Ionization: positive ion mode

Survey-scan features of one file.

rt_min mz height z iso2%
0.93 543.130 3.5e2 1 -
0.93 325.116 3.4e2 - -
0.93 475.177 2.6e2 - -
0.93 127.043 2.6e2 - -
0.93 263.093 1.9e2 - -
0.93 263.022 1.9e2 - -
0.93 783.214 1.8e2 - -
0.94 175.124 2.8e2 - -
1.16 309.101 1.9e2 - -
1.29 118.090 2.5e2 - -
1.45 308.083 1.9e3 - -
1.45 309.101 5.6e2 - -
1.45 179.054 3.2e2 1 -
1.45 310.096 3.0e2 1 -
1.61 280.092 1.8e2 - -
1.62 118.035 4.2e2 1 7
1.62 333.002 2.2e2 - -
1.64 130.053 2.5e2 - -
1.83 332.135 1.2e3 - -
1.83 333.143 2.4e2 1 -
1.88 182.086 2.6e2 1 -
1.96 265.091 2.3e2 - -
1.97 132.104 3.4e2 - -
2.00 121.068 2.3e2 1 -
2.03 147.052 2.2e2 1 -
2.16 180.094 2.1e2 - -
2.18 124.042 5.0e2 - -
2.18 286.099 1.9e2 - -
2.22 294.105 2.0e3 - -
2.22 667.151 1.9e3 1 21
2.22 374.061 6.4e2 1 14
2.22 747.108 4.9e2 1 26
2.22 1094.115 2.9e2 1 51
2.22 960.244 1.8e2 1 -
2.23 132.046 1.7e3 - -
2.23 1040.200 3.4e2 1 40
2.23 133.056 2.6e2 - -
2.23 134.050 2.2e2 1 -
2.23 132.334 1.9e2 - -
2.25 691.110 1.8e2 1 -
2.27 347.018 2.7e2 - -
2.27 427.982 1.9e2 - -
2.29 538.129 4.9e2 1 -
2.35 146.065 1.9e2 - -
2.38 226.074 6.0e2 - -
2.38 209.050 1.7e2 - -
2.42 738.114 2.2e2 - -
2.54 240.055 4.0e2 - -
2.55 167.097 1.8e2 - -
2.56 166.085 8.3e2 - -
2.66 429.134 2.1e2 1 -
2.70 220.124 2.1e2 - -
2.82 400.149 5.6e2 1 -
2.82 238.099 5.5e2 - -
2.82 188.115 3.2e2 1 -
2.82 534.026 2.1e2 - -
2.93 437.160 3.4e2 1 -
3.11 392.155 2.7e2 - -
3.15 250.153 2.0e2 - -
3.22 188.075 4.6e2 - -
3.22 205.102 2.5e2 1 -
3.32 548.042 3.8e2 1 -
3.33 414.158 3.0e3 - -
3.33 907.270 1.8e3 1 38
3.33 415.172 9.2e2 - -
3.33 862.220 8.4e2 1 -
3.33 381.145 5.8e2 1 13
3.33 987.229 5.7e2 1 40
3.33 416.168 5.3e2 1 -
3.33 254.113 4.7e2 1 -
3.33 494.124 3.7e2 - -
3.33 184.121 3.3e2 - -
3.33 1040.140 2.7e2 1 -
3.33 467.078 2.6e2 1 18
3.34 202.126 9.2e2 - -
3.34 253.119 5.9e2 - -
3.34 207.064 5.2e2 1 6
3.34 369.117 2.9e2 - -
3.34 203.135 1.9e2 - -
3.34 130.070 1.8e2 1 -
3.42 207.070 2.5e2 - -
3.46 654.199 1.9e2 - -
3.60 277.171 3.0e2 - -
3.70 410.112 4.6e2 1 -
3.72 433.118 3.7e2 - -
3.73 741.225 2.1e3 1 11
3.73 595.167 5.2e2 1 -
3.81 398.190 2.1e2 - -
3.81 664.110 5.4e2 - -
3.81 208.079 4.7e2 1 -
3.81 635.156 4.5e2 1 9
3.81 665.118 4.4e2 1 19
3.81 607.146 4.2e2 2 -
3.81 790.277 4.2e2 1 -
3.81 827.166 3.7e2 1 19
3.81 795.230 3.6e2 1 30
3.81 440.044 3.5e2 - -
3.81 387.133 3.3e2 - -
3.81 826.162 2.7e2 - -
3.81 800.204 2.6e2 1 -
3.81 224.075 2.0e2 - -
3.81 425.089 1.8e2 - -
3.81 549.185 1.8e2 1 -
3.81 411.092 1.8e2 - -
3.82 404.161 3.9e2 1 -
3.82 441.051 3.0e2 - -
3.82 226.087 2.9e2 1 -
3.83 386.126 3.6e2 - -
3.84 919.116 4.4e2 1 -
3.85 399.124 1.3e3 1 11
3.85 237.073 9.2e2 1 -
3.85 877.187 2.7e2 - -
3.86 160.079 5.6e2 1 -
3.86 595.168 2.8e2 1 -
3.86 533.002 2.4e2 - -
3.91 193.130 5.4e2 1 -
3.96 741.224 2.6e2 - -
3.97 207.069 6.8e2 1 -
3.97 404.159 5.0e2 - -
3.97 225.081 4.2e2 1 -
3.97 611.161 3.0e2 - -
4.07 492.152 1.1e3 1 -
4.08 460.162 1.9e2 1 -
4.12 595.168 4.7e2 1 11
4.25 595.164 4.6e3 1 10
4.25 433.116 8.1e2 1 6
4.25 648.078 2.2e2 1 -
4.34 236.187 6.2e2 - -
4.34 235.628 1.9e2 - -
4.44 399.126 4.7e2 1 -
4.44 237.075 4.2e2 1 -
4.44 160.080 3.6e2 - -
4.55 207.144 2.6e2 - -
4.57 933.269 3.5e2 1 19
4.59 433.113 2.8e3 - -
4.59 434.122 7.7e2 1 -
4.59 528.063 2.0e2 1 24
4.59 1211.244 1.9e2 1 -
4.60 674.114 2.0e2 1 -
4.61 579.170 4.5e3 1 12
4.61 632.084 1.9e2 - -
4.70 460.129 4.6e2 1 -
4.79 441.140 2.8e2 - -
4.79 436.184 2.2e2 1 -
4.81 787.205 2.0e2 1 11
4.87 340.083 6.7e2 - -
4.87 735.085 5.9e2 1 26
4.87 1045.196 3.1e2 - -
4.87 1074.157 2.6e2 - -
4.87 527.177 2.5e2 1 -
4.87 1415.242 2.5e2 - -
4.87 734.082 2.0e2 - -
4.88 207.058 1.4e3 - -
4.88 647.125 9.9e2 1 -
4.88 1075.159 6.1e2 1 35
4.88 208.078 4.5e2 - -
4.88 512.210 3.7e2 1 16
4.88 341.089 3.2e2 1 -
4.88 698.192 2.5e2 1 -
4.88 225.082 2.5e2 1 -
4.88 705.127 2.3e2 1 -
4.88 358.120 2.1e2 1 -
4.88 175.044 2.0e2 1 -
4.88 207.422 1.9e2 - -
4.88 703.147 1.8e2 1 -
4.88 323.079 1.8e2 - -
4.88 325.060 1.8e2 - -
4.96 207.066 9.0e2 - -
4.96 947.277 6.3e2 1 16
4.96 435.028 2.4e2 - -
4.96 358.118 2.1e2 - -
5.16 801.223 5.9e2 1 17
5.19 222.104 4.1e2 - -
5.19 437.066 2.0e2 1 -
5.20 384.154 2.2e2 1 -
5.42 465.099 2.5e2 1 10
5.43 575.176 5.6e2 1 9
5.71 202.131 2.5e2 1 -
5.73 369.122 4.7e2 1 -
5.89 236.117 1.1e3 - -
5.89 398.169 7.9e2 1 14
5.89 875.280 2.2e2 1 39
5.89 237.123 2.0e2 - -
5.90 451.082 4.5e2 1 16
5.90 532.045 3.1e2 1 51
5.91 138.132 2.2e2 - -
5.91 218.109 1.7e2 - -
5.96 635.271 2.9e2 1 11
6.32 543.208 2.3e2 - -
6.67 647.271 5.3e2 1 13
6.67 648.271 2.0e2 1 12
7.10 158.966 3.1e2 - -
8.96 387.179 1.6e3 1 -
8.96 404.210 3.5e2 1 -
8.96 790.378 2.3e2 1 18
8.96 105.073 2.0e2 1 -
8.96 474.252 1.8e2 - -
9.01 418.225 3.3e2 - -
14.63 452.426 1.8e2 - -
14.81 454.429 1.8e2 - -
